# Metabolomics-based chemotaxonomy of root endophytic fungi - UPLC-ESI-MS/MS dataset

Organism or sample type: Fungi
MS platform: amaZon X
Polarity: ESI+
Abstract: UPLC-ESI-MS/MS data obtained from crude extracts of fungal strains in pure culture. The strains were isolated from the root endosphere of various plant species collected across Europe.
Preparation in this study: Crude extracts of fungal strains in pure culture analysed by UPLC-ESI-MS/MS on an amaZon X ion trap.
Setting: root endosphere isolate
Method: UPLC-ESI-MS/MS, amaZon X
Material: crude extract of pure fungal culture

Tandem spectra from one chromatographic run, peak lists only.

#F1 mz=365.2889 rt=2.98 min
346.9893 999
319.0399 289
347.9678 263
329.0121 91
337.0388 66
291.0348 63
320.0163 58

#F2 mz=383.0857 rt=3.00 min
365.0126 999
365.9814 244
346.9941 231
347.9964 48

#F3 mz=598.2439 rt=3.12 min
551.9590 999
552.9747 884
569.9600 828
580.9481 519
570.9663 469
534.9988 430
508.0002 370
533.9478 348
553.9729 302
523.9928 247
535.9857 168
506.0207 157
497.0477 140
524.9998 140
526.0430 139
463.9251 137
509.0351 122
581.9168 119

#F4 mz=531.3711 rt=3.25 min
513.0464 999
495.0584 589
456.0563 357
514.0330 332
496.0345 203
455.0873 113
457.0219 99
438.0674 85

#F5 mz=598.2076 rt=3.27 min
551.9635 999
569.9249 935
552.9789 816
533.9488 453
570.9594 384
580.9045 350
523.9871 346
508.0328 315
534.9835 283
553.9575 238
505.9478 128
581.9761 125
571.9810 120
490.0111 106
497.0270 103
445.9391 101
535.9537 90
568.9963 79

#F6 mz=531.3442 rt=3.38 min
513.0245 999
495.0231 564
514.0438 389
455.9909 323
495.9726 146
456.9712 93
467.0839 88
438.0246 78
455.0499 73
472.1949 64
497.1161 48
515.0997 45
470.1884 45
439.0108 44

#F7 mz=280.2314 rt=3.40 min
180.0358 999
182.0335 111
153.0682 105
262.0478 44

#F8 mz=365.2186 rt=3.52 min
347.0006 999
347.9803 288
319.0077 249
328.9823 111
336.9791 93
301.0168 58
320.0231 56
349.0574 52
303.0002 50

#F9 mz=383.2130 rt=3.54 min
365.0051 999
366.0023 186
346.9783 156
348.0811 86

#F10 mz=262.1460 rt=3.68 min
233.9398 999
175.9251 836
203.9257 685
157.9139 656
217.9470 603
189.9207 494
234.8899 403
221.9338 241
187.2343 176
203.2471 153
223.1324 128
231.0613 120
188.8873 113
141.9017 109
245.2405 105
173.8824 92
243.0383 89
251.1495 80

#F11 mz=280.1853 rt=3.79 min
180.0453 999
153.0593 112
182.0359 109
231.0829 64
148.0423 49

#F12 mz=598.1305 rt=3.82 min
569.9959 999
551.9028 874
580.9225 872
507.9822 690
552.9856 669
571.0224 511
534.0226 486
578.9547 440
534.9785 419
524.0576 384
553.9453 349
581.9764 316
579.9042 285
536.0671 259
509.0033 248
568.9477 232
472.5447 195
463.8099 191

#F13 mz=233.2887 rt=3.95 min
215.1326 999
191.1196 825
206.0858 524
123.0218 387
214.0533 280
216.1779 262
175.1777 251
173.1284 179
139.0528 138
189.1773 119
205.8072 116
188.0513 94
149.0828 84
107.0839 75
202.9271 56
189.8951 51
186.9908 42

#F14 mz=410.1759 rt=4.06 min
391.9695 999
373.9948 779
392.9706 257
374.9836 232
376.0124 50

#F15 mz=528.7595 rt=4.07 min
400.9517 999
401.9395 249
390.9925 164
508.8596 150
373.8952 85
384.0080 75
353.9648 71
398.9701 68
372.9966 68
462.0479 67
480.0155 64
391.9579 57
509.9453 45
351.9602 41

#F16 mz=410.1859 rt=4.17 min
391.9839 999
373.9936 543
392.9759 313
374.9824 157
394.0064 51

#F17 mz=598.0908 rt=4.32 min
581.9408 999
581.0031 905
579.9615 777
552.9717 251
579.0364 196
563.9767 171
561.0328 167
552.0115 165
562.9993 159
560.0338 137
535.0038 119
536.0161 95
570.0002 80
561.9510 76
538.0225 74
571.0204 73
466.0777 72
541.9868 69

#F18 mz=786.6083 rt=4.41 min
767.9976 999
768.9551 604
769.9560 379
750.0130 125
750.9832 122
751.9981 111
714.9648 103
405.0442 47
766.0722 46

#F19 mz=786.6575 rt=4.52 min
768.0059 999
769.9570 609
768.9444 518
751.9677 178
749.9656 105
750.9877 98
766.1002 44

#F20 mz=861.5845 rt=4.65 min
843.2891 999
844.2653 498
816.2495 286
773.3098 267
826.1129 167
593.1277 166
842.0717 155
769.9565 148
815.2921 143
774.2803 133
845.3173 116
838.8706 115
731.1752 109
812.9515 104
840.9135 100
848.9926 100
477.0117 86
777.9444 85

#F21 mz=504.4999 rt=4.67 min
461.9813 999
463.9507 400
487.1187 266
462.9955 232
488.1018 200
485.9991 169
484.9953 111
464.9321 87
459.2184 76
444.0837 74
383.0465 64
469.1213 53
491.9842 43
458.9626 41

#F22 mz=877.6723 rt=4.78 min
593.1401 999
859.2851 385
765.2451 281
575.1619 267
594.1166 249
860.2651 185
849.2623 179
766.2267 119
611.1245 118
705.2045 112
737.2205 72
547.1944 64
831.2543 59
850.2839 57
565.1373 53
576.1812 51
552.1749 46
688.1684 43

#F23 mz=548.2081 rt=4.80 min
507.0376 999
489.0270 539
508.0622 327
520.0927 301
461.0350 196
506.1074 178
490.0401 174
437.1058 157
529.0394 103
530.9768 93
438.0541 84
521.0712 83
479.0972 83
519.0171 79
503.2164 71
490.9987 46
466.0623 46
509.0950 46

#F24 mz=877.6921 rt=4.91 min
593.1298 999
859.2874 385
575.1572 249
765.2089 230
594.1252 219
860.2653 208
849.2406 128
705.1696 118
611.1717 105
766.2479 101
706.2413 78
565.1847 72
576.1244 65
689.2259 63
737.2766 61
850.3123 57
856.9810 48
748.1994 46

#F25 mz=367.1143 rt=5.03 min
349.0323 999
350.0026 289
321.0558 121
348.0191 83
331.0200 79
303.0306 64

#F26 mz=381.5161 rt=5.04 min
349.0164 999
363.0031 233
350.0070 216
334.9995 69
348.0010 47
340.0563 47
337.0139 43
319.0160 41

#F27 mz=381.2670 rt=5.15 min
363.0102 999
349.0129 348
364.0270 215
349.9962 80

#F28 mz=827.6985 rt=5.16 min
559.1967 999
560.1316 322
291.0986 312
561.1572 55
292.0717 43

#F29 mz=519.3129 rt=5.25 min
477.0364 999
478.0206 303
459.0560 140
479.0527 84
460.0387 53

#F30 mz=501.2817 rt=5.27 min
455.0555 999
391.0789 786
482.9736 575
484.0132 519
427.0801 495
473.0456 269
456.1609 265
456.9910 231
392.0536 231
428.0586 213
443.0136 207
429.0112 195
431.0348 183
431.9124 177
458.9606 168
485.0304 150
465.0172 136
458.0438 125

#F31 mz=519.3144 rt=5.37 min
477.0244 999
477.9921 340
459.0450 157
479.0487 91
500.9896 64

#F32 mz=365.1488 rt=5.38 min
347.0109 999
347.9794 247
329.0279 165
319.0848 88
330.0427 48

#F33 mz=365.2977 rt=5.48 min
346.9933 999
333.0238 360
319.0139 354
348.0047 245
334.0136 119
291.0029 114
349.0078 98
320.0146 98
332.0381 75
330.9922 46

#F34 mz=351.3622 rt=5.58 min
333.0086 999
305.0365 446
334.0258 186
306.0834 90
335.0254 63

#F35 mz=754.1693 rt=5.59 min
736.0124 999
736.9103 480
717.9899 138
737.9330 131
718.9608 114
734.1641 54

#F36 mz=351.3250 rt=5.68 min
333.0108 999
334.0152 238
305.0451 189
335.0475 47

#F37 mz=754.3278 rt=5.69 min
735.9899 999
736.9686 439
737.9656 189
718.0045 138
718.9749 102
387.0201 77
734.1144 76
388.0137 76

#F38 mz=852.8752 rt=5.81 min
707.3926 999
706.3849 837
708.4174 371
832.9944 360
833.9744 335
835.2069 293
834.8835 221
398.3774 180
805.8110 161
816.9974 160
735.9880 127
836.0621 122
816.0916 114
831.9136 111
806.7118 109
832.1812 107
590.9969 105
804.0739 96

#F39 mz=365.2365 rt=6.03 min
346.9798 999
319.0367 495
348.0029 275
291.0179 199
320.0557 115
292.0112 43

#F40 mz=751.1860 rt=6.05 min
386.9913 999
387.9904 220
368.9666 107

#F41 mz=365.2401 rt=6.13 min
347.0144 999
333.0413 449
319.0606 356
348.0044 243
291.0479 112
334.0382 100
305.0608 99
320.0703 72
292.0357 45
348.9646 43

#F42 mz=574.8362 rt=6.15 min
364.9903 999
366.0004 198
347.0203 116
555.0716 100
557.9581 98
558.9668 96
315.0421 76
413.1192 72
547.9094 62
565.4333 57
566.4362 55
469.0765 54
540.9932 49
548.4437 44
318.9843 43
348.0849 40

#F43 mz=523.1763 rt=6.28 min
505.0254 999
507.0495 734
506.0424 414
330.9980 397
494.9789 307
504.0284 289
303.0705 244
487.0479 212
491.0206 136
489.0464 132
332.0260 128
314.9937 115
480.0416 115
494.0854 104
488.0116 104
423.9240 82
495.9723 81
333.0030 79

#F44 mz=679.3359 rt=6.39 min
660.9959 999
331.0241 779
661.9612 333
332.0533 178
303.0340 171
662.9185 101

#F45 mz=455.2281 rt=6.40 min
427.0576 999
316.9936 889
381.0351 679
426.0451 435
382.0211 371
409.0372 309
437.0265 304
317.9860 252
428.0431 232
316.0095 178
437.9660 115
411.0558 84
410.0771 83
439.2045 80
318.9744 76
419.0647 75
399.0948 68
351.0297 64

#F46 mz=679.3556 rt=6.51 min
331.0205 999
660.9845 958
661.9625 423
332.0135 248
303.0548 207
662.9643 130
347.0306 71
315.0692 63
603.0599 47

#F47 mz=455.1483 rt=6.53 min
427.0275 999
317.0660 862
437.0032 714
381.0542 619
426.0295 560
428.0634 421
438.0093 412
317.9996 341
316.0436 261
381.9919 255
437.2837 241
428.8440 240
410.0450 234
436.0854 225
428.4280 209
408.9680 194
425.0358 184
439.0440 175

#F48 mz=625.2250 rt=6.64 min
606.9762 999
589.0032 965
331.0161 861
590.0153 478
606.0534 371
607.9797 335
571.0093 249
588.0367 172
331.9976 166
549.0432 152
303.0588 105
571.9792 97
608.9860 82
591.0237 75
550.0059 49
276.0826 47
523.1090 46
530.9780 44

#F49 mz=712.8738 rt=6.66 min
695.0247 999
693.0667 603
694.0605 353
695.9860 302
677.0206 189
658.9736 107
630.9885 83
678.0569 78
675.9694 56
649.0257 55
660.0158 48
331.0514 47
675.0320 41

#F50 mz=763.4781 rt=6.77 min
319.0400 999
727.0047 947
744.9796 836
383.0166 491
727.9974 343
746.0007 319
344.9966 312
347.0450 285
365.0538 283
320.0543 167
317.0278 139
291.0396 128
708.9934 126
331.0707 107
362.9910 102
384.0657 86
346.0302 70
273.0659 63

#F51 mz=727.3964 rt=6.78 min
709.0143 999
709.9630 384
711.0000 124
662.9896 120
644.9868 112
693.0045 105
646.9885 105
690.9847 101
646.0217 80
672.9875 70
664.0358 68
664.9995 66
681.0384 63
692.0273 59
617.0023 54
681.9834 45
674.0472 44
647.9167 41

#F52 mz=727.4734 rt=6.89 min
709.0093 999
646.9866 641
710.0180 508
693.0200 489
644.9631 470
663.0116 439
690.9903 368
616.9910 329
664.9664 321
672.9818 263
680.9946 254
674.9923 234
664.0150 216
711.0073 215
647.9617 213
645.9999 195
699.0095 192
618.0225 181

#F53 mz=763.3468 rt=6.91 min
744.9861 999
743.9223 926
745.9764 647
726.9886 541
319.0471 469
727.9773 418
346.9788 346
742.9363 332
383.0450 299
691.0007 227
708.9481 211
699.0891 210
729.0089 189
718.0129 179
692.0255 157
724.9861 148
365.0241 145
746.8329 144

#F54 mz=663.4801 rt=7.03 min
644.9835 999
645.9808 449
646.9978 222
629.0200 135
331.0480 97
607.3382 97
551.2298 85
627.0168 55
608.3533 53

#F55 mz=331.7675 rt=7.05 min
314.2418 999
314.9846 110
313.2061 101
302.9226 89
284.1156 44

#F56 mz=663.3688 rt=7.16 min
587.0151 999
644.9836 554
588.0126 397
331.0662 265
645.9520 256
646.9957 213
607.3145 210
586.0474 166
588.9980 127
315.0162 99
617.0554 92
333.1085 86
551.2665 79
601.0284 64
287.0194 62
626.9813 61
643.9782 57
559.0226 55

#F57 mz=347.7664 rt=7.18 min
319.0197 999
330.9954 922
321.0076 363
329.2457 308
319.9776 297
318.0199 271
328.2712 253
290.9990 194
329.9822 148
292.1472 123
339.9930 120
186.1512 114
300.9684 86
309.9908 83
316.2036 66
335.0529 62
330.1783 62
338.8696 62

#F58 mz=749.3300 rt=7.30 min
730.9648 999
731.9534 384
712.9628 241
730.0551 106
702.9247 100
713.9753 94
732.9822 85
684.9177 63
729.0146 62
701.8977 46

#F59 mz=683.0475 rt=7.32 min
663.0471 999
664.9828 966
647.0222 798
664.0256 575
648.0049 442
665.9941 385
315.0172 362
644.9940 244
333.0152 239
619.0070 207
287.0323 179
331.0298 175
351.0622 164
317.0744 136
629.0112 111
645.9961 102
619.9825 88
316.0564 76

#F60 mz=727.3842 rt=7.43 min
677.0175 999
708.9778 988
710.0494 599
644.9808 579
646.9590 473
678.0015 454
690.9858 423
664.9858 409
663.0409 393
707.0494 390
617.0073 386
695.0184 336
681.0347 323
646.0056 304
708.1978 280
672.9318 252
663.9905 250
692.0062 206

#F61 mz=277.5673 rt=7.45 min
259.1833 999
149.1196 886
241.1604 634
163.0775 592
121.1450 548
161.1560 398
135.1646 352
221.0986 346
147.1216 319
260.2259 315
177.1301 294
175.0707 290
231.2004 276
185.1686 233
195.1215 209
242.2129 207
207.1390 188
179.1747 182

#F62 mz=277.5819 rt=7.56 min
259.1826 999
163.1018 420
241.1785 362
161.1917 305
135.1123 284
207.1438 261
175.1698 236
221.1324 235
260.1590 234
217.2191 222
121.1368 206
231.1842 158
235.1556 140
159.0517 133
195.1895 120
177.1342 116
193.1112 103
189.1010 99

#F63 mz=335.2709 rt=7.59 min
317.1746 999
315.9723 563
318.0286 309
284.2114 134
307.0064 113
288.0822 108
275.0352 107
289.0416 89
290.1132 83
252.0677 79
299.2296 78
237.9961 77
318.2554 62
312.0226 58
161.0754 55
305.9373 55
324.3971 54
205.2094 54

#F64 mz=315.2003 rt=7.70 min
287.0219 999
288.0033 288
296.2991 195
295.2536 183
217.0316 172
269.3362 156
268.2280 152
297.1992 116
259.0421 115
310.7094 96
229.1532 95
298.2104 90
195.9281 85
304.3613 83
186.2265 74
288.9590 72
197.9596 71
291.8660 59

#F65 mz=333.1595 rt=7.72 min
314.9979 999
331.0213 273
315.9688 129
287.0494 63
313.2098 50
314.1986 47
303.0366 44
305.0323 43

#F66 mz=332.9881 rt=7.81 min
315.0296 999
331.0272 460
314.1901 243
316.0762 193
303.0676 190
313.2196 172
305.0651 155
303.9742 92
288.1078 85
296.1695 64
311.0715 60
295.2053 60
266.9677 48
287.0640 41
285.0219 41
220.2772 41

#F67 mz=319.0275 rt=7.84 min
301.0601 999
160.0225 621
175.0359 496
159.0217 469
290.0586 279
273.0921 250
300.0553 229
291.1349 227
302.0625 161
249.1322 151
289.0937 113
277.0106 101
131.1641 93
299.1154 80
271.2033 69
175.9911 66
231.1356 64
219.0676 62

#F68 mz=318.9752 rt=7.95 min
290.1075 999
301.1113 667
300.1140 334
289.0282 269
291.0191 234
299.0320 219
159.0555 209
175.0303 194
288.0350 189
159.9893 162
257.1509 150
299.2693 145
262.9540 131
292.1487 118
217.0607 117
161.9894 115
202.1144 100
299.8222 98

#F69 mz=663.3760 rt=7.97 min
645.0107 999
331.0139 811
646.9885 734
628.0249 708
646.0262 663
315.0111 627
629.0318 620
607.3185 472
333.0445 465
644.0247 297
551.2159 275
600.0545 217
332.0480 214
643.1096 213
592.9929 212
317.0184 199
609.9854 195
611.0197 177

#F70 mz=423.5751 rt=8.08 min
405.2435 999
407.2259 794
379.2199 597
389.3233 522
351.0940 477
406.2600 470
295.1019 454
369.0539 333
387.2027 290
283.1352 276
296.0632 257
380.8403 226
307.1520 218
391.1337 214
377.1566 211
255.1427 211
223.0473 206
297.0956 204

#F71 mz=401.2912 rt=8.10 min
201.1128 999
329.0903 299
311.0884 180
129.0655 140
383.1634 114
183.1075 102
241.0136 87
202.0992 79
241.9930 68
372.9984 66
388.0045 56

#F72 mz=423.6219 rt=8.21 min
405.3028 999
387.1798 439
407.2197 380
406.1316 269
389.2315 232
265.1024 181
404.9183 173
295.0937 168
227.0735 160
283.1430 159
309.1230 146
347.2803 132
379.1821 131
404.2091 129
377.2800 123
261.0985 123
335.1534 121
353.1626 119

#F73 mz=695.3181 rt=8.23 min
659.0152 999
676.9954 746
630.9956 458
660.0032 447
677.9562 335
631.9683 214
649.0081 116
675.0156 113
660.9675 104
679.0107 104
640.9425 98
650.0312 81
675.9641 59
647.0715 54
632.9975 51
347.0473 46
305.0155 43
641.9878 41

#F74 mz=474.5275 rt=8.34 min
456.2954 999
457.2860 280
276.2761 272
294.2670 245
259.1837 75
277.2733 70
295.2562 60
458.2737 46
